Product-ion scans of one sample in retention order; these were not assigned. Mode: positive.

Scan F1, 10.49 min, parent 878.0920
> 33 %: 311.2963	878.0919. 8–33 %: 312.2976. ≤ 8 %: 95.0854	109.1013	133.0860	177.1109	261.1345	267.2671	393.2113	483.3640	875.6118.

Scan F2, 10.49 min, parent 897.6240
> 33 %: 311.2946. 8–33 %: 312.2990. ≤ 8 %: 89.0596	95.0848	133.0864	267.2687	313.2986	437.2300	615.4448	897.6235.

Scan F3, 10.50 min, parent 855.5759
> 33 %: 311.2956	855.5769. 8–33 %: 312.2980. ≤ 8 %: 133.0860	177.1127	313.3024	527.3953	703.4971	747.5281	853.5860.

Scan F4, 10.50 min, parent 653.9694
> 33 %: 283.2628	311.2950. 8–33 %: 109.1006	284.2638.

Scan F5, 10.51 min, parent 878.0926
> 33 %: 311.2953	878.0920. 8–33 %: 312.2981. ≤ 8 %: 89.0588	95.0867	133.0864	177.1133	267.2723	313.3031	339.3246	527.3884	875.6208.

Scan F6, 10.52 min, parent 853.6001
> 33 %: 311.2950. 8–33 %: 312.2993. ≤ 8 %: 89.0592	95.0880	133.0854	261.1284	267.2639	853.5895.

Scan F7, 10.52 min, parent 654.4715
> 33 %: 283.2620	311.2951. 8–33 %: 312.2991.

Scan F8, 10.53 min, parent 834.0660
> 33 %: 311.2964	834.0662. 8–33 %: 184.0719	312.3014. ≤ 8 %: 89.0591	133.0862	313.2999	649.5281.

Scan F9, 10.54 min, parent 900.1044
> 33 %: 311.2945	900.1035. 8–33 %: 312.2979. ≤ 8 %: 89.0602	133.0877	267.2684	313.3025	437.2368	615.4459	897.1263.

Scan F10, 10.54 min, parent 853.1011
> 33 %: 311.2946. 8–33 %: 312.2982. ≤ 8 %: 89.0608	133.0861	267.2682	283.2675	305.1569	313.3007.

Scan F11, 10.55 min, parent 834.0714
> 33 %: 311.2947	834.0659. 8–33 %: 312.3011. ≤ 8 %: 184.0729	217.1072	267.2722.

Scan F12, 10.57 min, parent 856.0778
> 33 %: 311.2947	856.0782. 8–33 %: 312.2997. ≤ 8 %: 133.0863	267.2689	283.2636	305.1600	313.3033	615.4418.

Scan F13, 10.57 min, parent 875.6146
> 33 %: 311.2949. 8–33 %: 312.2988. ≤ 8 %: 89.0586	133.0851	267.2686	313.3018.

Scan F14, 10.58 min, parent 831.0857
> 33 %: 311.2949. 8–33 %: 312.3000. ≤ 8 %: 133.0885	184.0742	267.2664	615.4443.

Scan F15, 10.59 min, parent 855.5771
> 33 %: 311.2949	855.5765. 8–33 %: 312.2965. ≤ 8 %: 109.1002	133.0858	267.2709	283.2653	313.2983	393.2099	853.1091	853.5952.

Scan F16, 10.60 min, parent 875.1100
> 33 %: 311.2944. 8–33 %: 312.2982. ≤ 8 %: 89.0593	133.0865	267.2675	875.1115.

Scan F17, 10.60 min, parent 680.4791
> 33 %: 680.4770. 8–33 %: 283.2639	311.2964	312.2949	678.4615.

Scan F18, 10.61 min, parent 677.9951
> 33 %: 283.2625	311.2929. 8–33 %: 312.3037.

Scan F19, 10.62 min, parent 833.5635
> 33 %: 311.2954	833.5620. 8–33 %: 312.2982. ≤ 8 %: 95.0878	123.1181	133.0837	267.2683	283.2611	313.2984	393.2098.

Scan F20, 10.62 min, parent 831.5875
> 33 %: 311.2941. 8–33 %: 312.2985. ≤ 8 %: 89.0593	133.0864	177.1160	261.1337	309.2796	311.2261	313.3017.

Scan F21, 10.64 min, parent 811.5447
> 33 %: 184.0732	311.2936	811.5484. 8–33 %: 312.2983. ≤ 8 %: 185.0762	311.2581	659.4689.

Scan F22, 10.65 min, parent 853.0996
> 33 %: 311.2947. 8–33 %: 312.2982. ≤ 8 %: 89.0596	109.0993	133.0854	177.1105	267.2680	313.3014	527.3953.

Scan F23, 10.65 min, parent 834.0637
> 33 %: 311.2949	834.0635. 8–33 %: 312.2983. ≤ 8 %: 89.0582	133.0866	184.0759	267.2670	313.3015	349.1824.

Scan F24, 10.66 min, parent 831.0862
> 33 %: 311.2952. 8–33 %: 312.2988. ≤ 8 %: 87.0440	89.0589	95.0859	133.0856	177.1127	267.2645	311.2283	313.3017.

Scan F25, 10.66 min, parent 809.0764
> 33 %: 184.0735	311.2953. 8–33 %: 312.2973. ≤ 8 %: 133.0821	185.0695	267.2668.

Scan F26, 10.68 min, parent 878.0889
> 33 %: 311.2945	878.0907. 8–33 %: 312.2979. ≤ 8 %: 133.0846	267.2697	313.3038	393.2095	527.3928.

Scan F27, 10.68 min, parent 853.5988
> 33 %: 311.2948. 8–33 %: 312.2985. ≤ 8 %: 89.0590	95.0849	133.0860	267.2697	313.3031.

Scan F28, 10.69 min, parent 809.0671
> 33 %: 184.0730	311.2946. 8–33 %: 312.2981. ≤ 8 %: 133.0867	313.3013	439.3462.

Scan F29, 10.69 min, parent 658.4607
> 33 %: 658.4651. 8–33 %: 283.2657	311.2954. ≤ 8 %: 656.4477.

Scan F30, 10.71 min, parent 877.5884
> 33 %: 311.2949	877.5895. 8–33 %: 312.2984. ≤ 8 %: 133.0862	261.1311	267.2693	313.3015	349.1837	527.3875	571.4220	875.1072	875.6182.

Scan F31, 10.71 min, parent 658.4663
> 33 %: 658.4669. 8–33 %: 283.2645	311.2938. ≤ 8 %: 312.2693	312.3026	656.4559	656.9496.

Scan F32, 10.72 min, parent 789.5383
> 33 %: 311.2948	789.5387. 8–33 %: 184.0742	312.2950	478.3285. ≤ 8 %: 95.0868	135.1169	267.2706	504.3488	505.3584	577.5109	786.5972.

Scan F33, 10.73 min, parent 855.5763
> 33 %: 311.2946	855.5762. 8–33 %: 312.2986. ≤ 8 %: 89.0596	133.0840	267.2699	313.3034	437.2366	483.3659	659.4647.

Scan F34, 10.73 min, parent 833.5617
> 33 %: 311.2952	833.5631. 8–33 %: 312.2982. ≤ 8 %: 89.0596	133.0863	267.2684	313.3014	349.1832.

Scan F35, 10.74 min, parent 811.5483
> 33 %: 311.2953	811.5493. 8–33 %: 184.0735	312.2979. ≤ 8 %: 267.2686	268.2720	313.3018.

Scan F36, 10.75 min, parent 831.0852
> 33 %: 311.2950. 8–33 %: 312.2982. ≤ 8 %: 133.0848	267.2680	313.3054.

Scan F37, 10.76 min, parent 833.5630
> 33 %: 311.2945	833.5616. 8–33 %: 312.2982. ≤ 8 %: 95.0869	109.1010	133.0854	267.2684	312.2601	313.3014	483.3659	527.3903.

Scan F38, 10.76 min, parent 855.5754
> 33 %: 311.2956	855.5751. 8–33 %: 312.2980. ≤ 8 %: 95.0863	133.0863	267.2702	313.3016	349.1847.

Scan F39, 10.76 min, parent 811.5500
> 33 %: 311.2950	811.5496. 8–33 %: 312.2976. ≤ 8 %: 133.0855	184.0741	267.2702	313.3005	483.3666	527.3891.

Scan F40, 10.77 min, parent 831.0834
> 33 %: 311.2945. 8–33 %: 312.2974. ≤ 8 %: 95.0865	133.0852	267.2668	283.2650	313.3009.

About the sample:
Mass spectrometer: maXis
Study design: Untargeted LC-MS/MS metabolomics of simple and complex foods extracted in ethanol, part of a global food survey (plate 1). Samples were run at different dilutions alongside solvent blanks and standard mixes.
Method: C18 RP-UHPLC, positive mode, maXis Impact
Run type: blank
Study: FOOD Project - Plate 1
Tags: Global FoodOmics, plate_1, simple and complex
Repository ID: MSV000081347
